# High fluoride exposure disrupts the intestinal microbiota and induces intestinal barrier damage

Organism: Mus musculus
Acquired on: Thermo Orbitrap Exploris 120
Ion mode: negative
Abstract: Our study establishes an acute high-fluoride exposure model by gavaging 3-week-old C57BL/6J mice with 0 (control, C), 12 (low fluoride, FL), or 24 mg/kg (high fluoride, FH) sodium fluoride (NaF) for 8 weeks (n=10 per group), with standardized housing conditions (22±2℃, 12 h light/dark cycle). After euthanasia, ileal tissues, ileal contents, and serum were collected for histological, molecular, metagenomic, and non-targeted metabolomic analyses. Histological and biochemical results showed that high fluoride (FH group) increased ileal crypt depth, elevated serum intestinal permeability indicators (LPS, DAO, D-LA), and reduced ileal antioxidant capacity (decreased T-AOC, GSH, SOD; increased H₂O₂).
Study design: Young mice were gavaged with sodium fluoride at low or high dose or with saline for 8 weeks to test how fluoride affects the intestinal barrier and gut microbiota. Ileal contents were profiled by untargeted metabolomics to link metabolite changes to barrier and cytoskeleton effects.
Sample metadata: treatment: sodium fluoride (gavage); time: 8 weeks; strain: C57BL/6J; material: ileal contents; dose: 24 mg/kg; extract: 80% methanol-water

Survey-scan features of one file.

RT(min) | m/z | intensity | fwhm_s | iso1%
4.39 | 544.2750 | 8.1e5 | 2 | -
4.39 | 599.3416 | 2.1e6 | 2 | 28
4.39 | 557.3345 | 1.8e6 | 7 | -
4.39 | 551.7568 | 1.4e6 | 2 | 63
4.39 | 508.2729 | 9.5e5 | 4 | -
4.39 | 464.3000 | 9.0e5 | 4 | -
4.39 | 567.3176 | 8.9e5 | 2 | -
4.39 | 479.2997 | 6.9e5 | 5 | -
4.39 | 605.2530 | 4.4e5 | 6 | -
4.40 | 647.3418 | 3.3e6 | 3 | 47
4.40 | 286.6032 | 2.2e6 | 14 | -
4.40 | 573.7879 | 1.2e6 | 2 | 45
4.40 | 302.1390 | 1.1e6 | 2 | -
4.40 | 620.7907 | 8.8e5 | 2 | 55
4.40 | 479.3193 | 7.5e5 | 5 | -
4.40 | 993.6077 | 6.0e5 | 2 | -
4.40 | 467.2408 | 1.2e6 | 5 | -
4.40 | 117.0190 | 6.8e5 | 33 | -
4.40 | 544.7779 | 6.3e5 | 2 | -
4.40 | 645.3266 | 5.7e5 | 3 | -
4.40 | 991.5924 | 4.1e5 | 4 | -
4.41 | 402.2316 | 1.5e6 | 5 | 32
4.41 | 153.8682 | 9.4e5 | 12 | -
4.41 | 936.5489 | 8.7e5 | 5 | -
4.41 | 481.3159 | 8.3e5 | 3 | -
4.41 | 635.3423 | 5.7e5 | 11 | -
4.41 | 179.0557 | 1.1e6 | 126 | -
4.41 | 702.3138 | 7.9e5 | 3 | -
4.41 | 493.3162 | 7.2e5 | 4 | -
4.41 | 483.2587 | 6.6e5 | 3 | -
4.41 | 215.1283 | 5.0e5 | 2 | -
4.41 | 316.1212 | 4.6e5 | 2 | -
4.41 | 558.2394 | 4.2e5 | 3 | -
4.42 | 495.3336 | 8.0e5 | 3 | -
4.42 | 495.2221 | 4.1e5 | 2 | -
4.42 | 938.5646 | 3.0e6 | 3 | 49
4.42 | 847.5531 | 7.2e5 | 2 | -
4.42 | 155.8653 | 6.2e5 | 10 | -
4.43 | 582.2932 | 2.1e6 | 3 | 87
4.43 | 548.2443 | 9.1e5 | 3 | -
4.43 | 755.5298 | 8.0e5 | 2 | 51
4.43 | 606.3190 | 6.3e5 | 2 | -
4.43 | 450.1467 | 5.7e5 | 1 | -
4.43 | 416.2465 | 5.0e5 | 4 | -
4.43 | 306.1703 | 4.0e5 | 2 | -
4.43 | 271.0606 | 3.9e5 | 2 | -
4.43 | 87.0086 | 1.8e6 | 24 | -
4.43 | 431.1733 | 1.5e6 | 3 | 27
4.43 | 675.3377 | 1.4e6 | 2 | 41
4.43 | 693.3252 | 1.1e6 | 2 | 34
4.43 | 441.2960 | 8.0e5 | 2 | -
4.43 | 431.8832 | 7.6e5 | 2 | -
4.43 | 846.5405 | 6.1e5 | 3 | -
4.43 | 427.2804 | 5.8e5 | 2 | -
4.43 | 511.3265 | 5.2e5 | 3 | -
4.43 | 494.0859 | 4.5e5 | 2 | -
4.43 | 405.1575 | 4.5e5 | 5 | -
4.43 | 460.2540 | 4.2e5 | 3 | -
4.43 | 902.5976 | 4.0e5 | 1 | -
4.44 | 462.7439 | 3.6e6 | 2 | 49
4.44 | 476.3009 | 3.3e6 | 3 | 32
4.44 | 431.6423 | 3.2e6 | 2 | 40
4.44 | 367.2247 | 2.8e6 | 3 | 20
4.44 | 394.2436 | 1.9e6 | 3 | 24
4.44 | 661.3216 | 1.2e6 | 7 | 34
4.44 | 831.5601 | 1.1e6 | 3 | 55
4.44 | 429.8863 | 9.5e5 | 3 | -
4.44 | 828.5280 | 8.6e5 | 2 | 57
4.44 | 463.2883 | 5.8e5 | 4 | -
4.44 | 449.1837 | 5.8e5 | 2 | -
4.44 | 456.1126 | 4.1e5 | 2 | -
4.44 | 934.5341 | 4.0e5 | 3 | -
4.44 | 487.2357 | 2.4e6 | 4 | 33
4.44 | 552.2999 | 1.4e6 | 6 | -
4.44 | 920.5544 | 1.2e6 | 4 | 62
4.44 | 739.5350 | 6.4e5 | 2 | -
4.44 | 401.2172 | 6.2e5 | 6 | -
4.44 | 496.3203 | 5.6e5 | 4 | -
4.44 | 317.1600 | 5.4e5 | 2 | -
4.44 | 457.2355 | 4.9e5 | 2 | -
4.45 | 922.5694 | 2.7e6 | 4 | 58
4.45 | 443.2560 | 1.4e6 | 3 | -
4.45 | 161.0451 | 1.2e6 | 35 | -
4.45 | 906.5742 | 9.4e5 | 3 | 51
4.45 | 937.5535 | 5.6e5 | 4 | -
4.45 | 589.7605 | 4.7e5 | 2 | -
4.45 | 525.2151 | 4.6e5 | 2 | -
4.45 | 462.2849 | 2.0e6 | 5 | -
4.45 | 421.2586 | 1.7e6 | 5 | 31
4.45 | 517.3162 | 1.4e6 | 3 | 53
4.45 | 507.7499 | 1.2e6 | 2 | 37
4.45 | 904.5591 | 7.8e5 | 3 | 78
4.45 | 455.2463 | 7.8e5 | 4 | -
4.45 | 329.0659 | 7.7e5 | 2 | -
4.45 | 341.0725 | 7.6e5 | 5 | -
4.45 | 815.5661 | 7.2e5 | 2 | 44
4.45 | 612.2605 | 5.8e5 | 6 | 74
4.45 | 439.1784 | 5.3e5 | 6 | -
4.45 | 242.1756 | 1.9e6 | 2 | 11
4.45 | 251.0953 | 1.7e6 | 4 | -
4.45 | 459.2516 | 1.1e6 | 4 | -
4.45 | 551.2831 | 7.1e5 | 3 | -
4.45 | 661.3574 | 6.1e5 | 4 | -
4.45 | 664.3405 | 5.5e5 | 5 | -
4.45 | 918.5398 | 5.3e5 | 4 | 75
4.45 | 252.0729 | 5.1e5 | 5 | -
4.46 | 543.2615 | 9.2e5 | 11 | -
4.46 | 668.2519 | 6.4e5 | 2 | 33
4.46 | 530.2602 | 5.5e5 | 3 | -
4.46 | 402.1945 | 5.3e5 | 3 | -
4.46 | 549.2501 | 5.3e5 | 3 | -
4.46 | 604.3031 | 4.2e5 | 2 | -
4.46 | 663.3737 | 2.0e6 | 3 | 44
4.46 | 75.0086 | 1.8e6 | 82 | -
4.46 | 581.2826 | 1.1e6 | 3 | 72
4.46 | 490.2470 | 8.9e5 | 2 | 26
4.46 | 541.2095 | 7.6e5 | 3 | 46
4.46 | 303.6240 | 4.9e5 | 9 | -
4.47 | 556.2942 | 2.4e6 | 4 | 30
4.47 | 589.2581 | 6.7e5 | 4 | -
4.47 | 417.1576 | 4.5e5 | 4 | -
4.47 | 417.2483 | 1.4e6 | 3 | 24
4.47 | 442.2801 | 7.4e5 | 5 | -
4.47 | 478.2930 | 7.2e5 | 9 | -
4.47 | 517.1731 | 5.4e5 | 2 | -
4.47 | 521.3109 | 5.2e5 | 9 | -
4.47 | 546.2807 | 5.1e5 | 9 | -
4.47 | 645.3259 | 4.9e5 | 2 | -
4.47 | 551.3215 | 4.8e5 | 2 | -
4.47 | 471.2411 | 4.0e5 | 10 | -
4.48 | 373.2585 | 1.9e6 | 2 | 33
4.48 | 508.3271 | 1.9e6 | 2 | 26
4.48 | 546.2553 | 9.8e5 | 4 | 45
4.48 | 475.2895 | 6.9e5 | 2 | -
4.48 | 514.2428 | 6.7e5 | 3 | -
4.48 | 619.3471 | 5.0e5 | 3 | -
4.48 | 449.2535 | 1.3e6 | 2 | 28
4.48 | 623.3787 | 6.2e5 | 3 | -
4.48 | 844.5229 | 5.5e5 | 3 | 54
4.48 | 538.2832 | 5.5e5 | 4 | -
4.48 | 330.1374 | 4.7e5 | 3 | -
4.48 | 454.0967 | 4.1e5 | 3 | -
4.49 | 373.1679 | 2.4e6 | 7 | 22
4.49 | 403.2481 | 1.3e6 | 2 | -
4.49 | 828.5273 | 6.5e5 | 2 | -
4.49 | 485.2567 | 4.5e5 | 4 | -
4.49 | 457.2618 | 2.7e6 | 5 | 26
4.49 | 659.4726 | 2.0e6 | 2 | 38
4.49 | 663.3367 | 1.4e6 | 6 | -
4.49 | 633.3270 | 1.3e6 | 3 | 36
4.49 | 619.3044 | 1.0e6 | 4 | -
4.49 | 490.0739 | 8.4e5 | 3 | 23
4.49 | 826.5135 | 8.1e5 | 3 | 60
4.49 | 397.2197 | 5.9e5 | 3 | -
4.49 | 375.2742 | 4.2e5 | 4 | -
4.50 | 429.1575 | 2.6e6 | 3 | 31
4.50 | 392.2278 | 2.6e6 | 3 | 25
4.50 | 199.8045 | 2.2e6 | 10 | -
4.50 | 509.2386 | 1.0e6 | 3 | -
4.50 | 447.1680 | 9.8e5 | 3 | 38
4.50 | 277.7695 | 9.6e5 | 11 | -
4.50 | 307.1179 | 8.5e5 | 3 | -
4.50 | 583.3117 | 7.9e5 | 3 | -
4.50 | 492.2416 | 7.7e5 | 6 | 43
4.50 | 414.2310 | 4.4e5 | 2 | 41
4.50 | 753.5141 | 6.8e5 | 4 | 56
4.50 | 279.7664 | 6.4e5 | 13 | -
4.50 | 431.2277 | 5.2e5 | 3 | -
4.50 | 655.3686 | 5.1e5 | 3 | -
4.50 | 544.2603 | 4.6e5 | 3 | -
4.51 | 515.2670 | 3.2e6 | 4 | -
4.51 | 301.2012 | 2.4e6 | 3 | 19
4.51 | 128.0098 | 6.2e5 | 10 | -
4.51 | 201.8016 | 5.7e5 | 5 | -
4.51 | 481.3160 | 9.1e5 | 3 | 36
4.51 | 306.1703 | 5.7e5 | 2 | -
4.51 | 388.2118 | 5.3e5 | 3 | -
4.51 | 430.2257 | 4.1e5 | 4 | -
4.52 | 499.2712 | 2.0e6 | 4 | -
4.52 | 794.5411 | 9.7e5 | 2 | 57
4.52 | 478.2620 | 4.5e5 | 6 | -
4.52 | 473.2561 | 3.9e5 | 4 | -
4.52 | 529.7720 | 2.5e6 | 2 | 18
4.52 | 561.3091 | 2.0e6 | 8 | 36
4.52 | 979.5916 | 1.9e6 | 2 | 58
4.52 | 929.6084 | 1.5e6 | 2 | 62
4.52 | 469.2255 | 1.2e6 | 6 | 30
4.52 | 528.2697 | 8.9e5 | 5 | -
4.52 | 527.2953 | 5.9e5 | 2 | -
4.52 | 425.3375 | 5.8e5 | 2 | -
4.52 | 888.5821 | 5.4e5 | 1 | 80
4.52 | 535.2355 | 4.8e5 | 6 | -
4.52 | 500.2753 | 1.7e6 | 3 | -
4.52 | 961.5807 | 1.6e6 | 2 | 57
4.52 | 553.3017 | 1.0e6 | 3 | -
4.52 | 478.3163 | 8.0e5 | 2 | 41
4.52 | 541.2637 | 7.0e5 | 2 | 46
4.53 | 687.3309 | 2.2e6 | 6 | 39
4.53 | 400.2694 | 8.7e5 | 2 | 28
4.53 | 570.3095 | 8.7e5 | 7 | 32
4.53 | 496.2251 | 4.4e5 | 4 | -
4.53 | 400.1790 | 4.4e5 | 3 | -
4.53 | 872.5873 | 1.3e6 | 2 | 70
4.53 | 637.3577 | 5.7e5 | 4 | 44
4.53 | 639.3721 | 4.8e5 | 8 | -
4.53 | 733.4134 | 4.6e5 | 1 | -
4.53 | 621.3619 | 4.5e5 | 3 | -
4.54 | 448.3059 | 2.1e6 | 3 | 26
4.54 | 443.2558 | 1.2e6 | 2 | -
4.54 | 525.2151 | 8.9e5 | 2 | 40
4.54 | 505.3169 | 6.2e5 | 3 | -
4.54 | 485.2912 | 5.9e5 | 3 | 32
4.54 | 453.3259 | 5.5e5 | 1 | -
4.54 | 533.3112 | 5.5e5 | 3 | -
4.54 | 625.3575 | 4.2e5 | 5 | 50
4.54 | 501.2615 | 3.0e6 | 2 | 46
4.54 | 815.5659 | 2.6e6 | 2 | 57
4.54 | 507.2227 | 1.6e6 | 3 | 31
4.54 | 351.2170 | 9.7e5 | 4 | 23
4.54 | 497.3097 | 7.4e5 | 2 | -
4.54 | 554.3463 | 4.6e5 | 3 | -
4.55 | 538.3193 | 9.6e5 | 9 | -
4.55 | 71.9274 | 5.7e5 | 2 | -
4.55 | 507.3310 | 5.2e5 | 3 | -
4.55 | 496.3202 | 4.5e5 | 3 | -
4.55 | 348.1842 | 4.5e5 | 5 | -
4.55 | 192.9283 | 3.9e5 | 11 | -
4.55 | 957.5043 | 3.2e6 | 2 | 56
4.55 | 449.2537 | 1.4e6 | 2 | 31
4.55 | 489.3211 | 1.2e6 | 3 | 32
4.55 | 403.2480 | 1.1e6 | 2 | 32
4.55 | 775.8718 | 8.6e5 | 2 | 88
4.55 | 985.4977 | 3.9e5 | 2 | -
4.56 | 453.3420 | 2.5e6 | 2 | 29
4.56 | 509.2388 | 1.4e6 | 3 | -
4.56 | 327.2168 | 1.4e6 | 4 | 26
4.56 | 523.1996 | 1.2e6 | 2 | 25
4.56 | 747.2672 | 1.1e6 | 3 | 43
4.56 | 693.3474 | 8.2e5 | 2 | -
4.56 | 363.2165 | 5.8e5 | 2 | -
4.56 | 501.3210 | 2.4e6 | 2 | 38
4.56 | 71.9275 | 1.0e6 | 1 | -
4.56 | 441.2397 | 9.1e5 | 2 | 26
4.56 | 231.9311 | 6.1e5 | 15 | -
4.56 | 463.3051 | 5.8e5 | 2 | -
4.56 | 539.3230 | 5.3e5 | 9 | -
4.56 | 541.2825 | 4.9e5 | 2 | 52
4.57 | 527.2670 | 2.5e6 | 6 | -
4.57 | 620.7906 | 1.5e6 | 2 | 76
4.57 | 511.3269 | 7.6e5 | 2 | -
4.57 | 685.3149 | 7.5e5 | 6 | -
4.57 | 465.3211 | 6.4e5 | 2 | 35
4.57 | 503.3006 | 6.3e5 | 7 | -
4.57 | 331.2484 | 5.7e5 | 6 | -
4.57 | 509.3102 | 5.7e5 | 2 | -
4.57 | 540.3355 | 5.4e5 | 4 | -
4.57 | 902.5445 | 5.4e5 | 2 | 66
4.57 | 452.3001 | 5.3e5 | 2 | -
4.57 | 651.3723 | 5.3e5 | 3 | -
4.57 | 343.1752 | 1.7e6 | 2 | -
4.57 | 440.7301 | 1.1e6 | 1 | -
4.57 | 661.3570 | 9.2e5 | 2 | 43
4.57 | 401.2173 | 6.9e5 | 2 | -
4.57 | 646.2169 | 6.7e5 | 1 | -
4.57 | 568.3284 | 6.3e5 | 4 | -
4.57 | 617.3302 | 5.7e5 | 1 | 44
4.57 | 429.2114 | 5.4e5 | 2 | -
4.57 | 234.8194 | 5.4e5 | 6 | -
4.57 | 474.2847 | 4.4e5 | 2 | -
4.57 | 694.3515 | 4.3e5 | 2 | -
4.57 | 311.1680 | 4.2e5 | 3 | -
4.57 | 509.2755 | 4.0e5 | 3 | -
4.58 | 323.1984 | 1.3e6 | 3 | -
4.58 | 786.5170 | 6.0e5 | 1 | -
4.58 | 487.3059 | 2.5e6 | 2 | 35
4.58 | 998.5878 | 1.1e6 | 4 | -
4.58 | 498.0059 | 5.8e5 | 2 | -
4.58 | 655.4039 | 5.4e5 | 4 | -
4.58 | 466.2274 | 5.1e5 | 6 | -
4.58 | 995.5699 | 4.7e5 | 2 | -
4.59 | 425.1807 | 2.3e6 | 2 | 27
4.59 | 911.4994 | 1.4e6 | 2 | 42
4.59 | 475.2661 | 7.1e5 | 4 | -
4.59 | 895.5925 | 5.4e5 | 2 | -
4.59 | 128.0351 | 4.3e5 | 5 | -
4.59 | 704.9026 | 3.4e6 | 2 | 97
4.59 | 90.6192 | 2.9e6 | 1 | -
4.59 | 387.1473 | 1.3e6 | 3 | -
4.59 | 499.2430 | 1.3e6 | 5 | -
4.59 | 851.5433 | 1.2e6 | 2 | 50
4.59 | 124.5734 | 1.2e6 | 5 | -
4.59 | 100.7315 | 1.1e6 | 3 | -
4.59 | 555.2105 | 9.7e5 | 4 | -
4.59 | 922.5692 | 7.0e5 | 4 | -
4.59 | 425.2887 | 6.7e5 | 2 | -
4.59 | 549.3062 | 6.0e5 | 6 | -
4.59 | 607.1288 | 5.6e5 | 3 | -
4.59 | 545.3132 | 5.6e5 | 5 | -
4.59 | 386.2365 | 5.3e5 | 3 | -
4.59 | 124.5703 | 5.1e5 | 5 | -
4.59 | 662.2789 | 4.4e5 | 5 | -
4.59 | 493.2648 | 4.2e5 | 2 | -
4.59 | 90.8422 | 4.1e5 | 2 | -
4.59 | 489.2679 | 4.1e5 | 3 | -
4.59 | 816.0673 | 3.4e6 | 2 | -
4.59 | 90.7307 | 1.4e6 | 2 | -
4.59 | 507.2042 | 1.3e6 | 2 | 36
4.59 | 813.5506 | 1.3e6 | 2 | 68
4.59 | 100.8430 | 6.4e5 | 3 | -
4.59 | 109.8359 | 5.9e5 | 1 | -
4.59 | 909.0472 | 5.9e5 | 3 | -
4.59 | 999.5872 | 4.9e5 | 4 | -
4.60 | 972.0183 | 1.4e6 | 3 | 96
4.60 | 109.7245 | 1.2e6 | 2 | -
4.60 | 470.2754 | 7.4e5 | 3 | -
4.60 | 645.3263 | 6.7e5 | 5 | -
4.60 | 837.5490 | 5.8e5 | 2 | -
4.60 | 944.5208 | 5.5e5 | 3 | -
4.60 | 113.3223 | 4.8e5 | 2 | -
4.60 | 124.8239 | 3.9e5 | 3 | -
4.60 | 977.4861 | 3.1e6 | 3 | 58
4.60 | 601.2136 | 4.8e5 | 4 | -
4.61 | 768.8782 | 1.6e6 | 3 | -
4.61 | 109.7251 | 1.2e6 | 2 | -
4.61 | 458.2658 | 4.1e5 | 2 | -
4.61 | 111.0197 | 4.0e5 | 11 | -
4.61 | 511.3029 | 3.9e5 | 6 | -
4.61 | 767.8746 | 3.0e6 | 4 | 75
4.62 | 979.4868 | 1.5e6 | 3 | 46
4.62 | 661.2753 | 1.1e6 | 35 | -
4.62 | 423.2730 | 1.0e6 | 3 | -
4.62 | 623.3414 | 6.5e5 | 5 | -
4.62 | 769.3773 | 6.1e5 | 3 | -
4.62 | 927.4945 | 5.1e5 | 2 | -
4.62 | 104.6132 | 4.4e5 | 2 | -
4.62 | 597.1990 | 4.3e5 | 2 | -
4.62 | 429.1564 | 4.1e5 | 2 | -
4.62 | 329.2326 | 3.5e6 | 3 | 21
4.62 | 538.2848 | 1.2e6 | 3 | -
4.62 | 493.3170 | 4.5e5 | 3 | -
4.63 | 554.3474 | 8.4e5 | 2 | -
4.63 | 414.2841 | 6.3e5 | 2 | -
4.63 | 449.2537 | 6.2e5 | 2 | -
4.63 | 316.6317 | 6.1e5 | 4 | -
4.63 | 892.5585 | 4.7e5 | 1 | -
4.63 | 393.2637 | 1.9e6 | 2 | 41
4.63 | 661.3211 | 9.7e5 | 3 | -
4.63 | 335.0590 | 9.4e5 | 3 | -
4.63 | 646.2180 | 7.9e5 | 2 | -
4.63 | 682.2893 | 7.7e5 | 4 | -
4.63 | 289.6165 | 5.7e5 | 2 | -
4.63 | 659.3425 | 5.5e5 | 1 | -
4.63 | 505.3161 | 5.0e5 | 3 | -
4.63 | 311.2222 | 3.9e5 | 1 | -
4.64 | 136.8913 | 2.0e6 | 19 | -
4.64 | 997.5836 | 1.8e6 | 5 | -
4.64 | 566.2746 | 9.1e5 | 2 | -
4.64 | 439.2687 | 8.5e5 | 2 | -
4.64 | 135.8945 | 8.4e5 | 8 | -
4.64 | 498.3636 | 8.1e5 | 2 | -
4.64 | 536.3013 | 7.4e5 | 3 | -
4.64 | 670.2673 | 7.2e5 | 2 | -
4.64 | 995.5689 | 7.2e5 | 2 | -
4.64 | 234.8193 | 6.8e5 | 1 | -
4.64 | 305.1240 | 6.6e5 | 3 | 49
4.64 | 582.2921 | 6.0e5 | 2 | 107
4.64 | 478.2610 | 4.7e5 | 3 | -
4.64 | 311.1681 | 4.0e5 | 3 | -
4.64 | 661.3576 | 1.5e6 | 3 | 46
4.64 | 197.8075 | 1.5e6 | 1 | -
4.64 | 195.8104 | 1.3e6 | 1 | -
4.64 | 277.7695 | 6.2e5 | 1 | -
4.64 | 475.1096 | 6.1e5 | 4 | -
4.64 | 606.3189 | 5.9e5 | 1 | -
4.64 | 153.8682 | 5.2e5 | 1 | -
4.64 | 480.2766 | 4.7e5 | 4 | -
4.65 | 976.6138 | 3.2e6 | 1 | 64
4.65 | 478.3162 | 2.3e6 | 4 | -
4.65 | 497.2397 | 2.0e6 | 2 | -
4.65 | 556.2943 | 1.6e6 | 3 | -
4.65 | 491.7550 | 1.4e6 | 1 | -
4.65 | 498.7436 | 8.6e5 | 2 | -
4.65 | 871.5811 | 5.6e5 | 2 | -
4.65 | 214.8587 | 4.4e5 | 4 | -
4.65 | 847.5114 | 2.5e6 | 1 | -
4.65 | 523.1993 | 2.4e6 | 2 | 44
4.65 | 373.1320 | 1.5e6 | 5 | -
4.65 | 907.0298 | 1.4e6 | 2 | -
4.65 | 377.1789 | 9.4e5 | 8 | -
4.66 | 908.0374 | 1.8e6 | 3 | -
4.66 | 937.5688 | 1.7e6 | 2 | 62
4.66 | 931.4848 | 9.9e5 | 3 | -
4.66 | 833.5163 | 9.0e5 | 1 | -
4.66 | 916.5572 | 7.6e5 | 2 | -
4.66 | 90.1695 | 1.9e6 | 2 | -
4.66 | 605.3325 | 9.0e5 | 3 | -
4.66 | 479.3188 | 6.9e5 | 4 | -
4.66 | 132.9231 | 2.3e6 | 3 | -
4.66 | 203.3900 | 9.5e5 | 3 | -
4.67 | 696.9040 | 1.6e6 | 3 | -
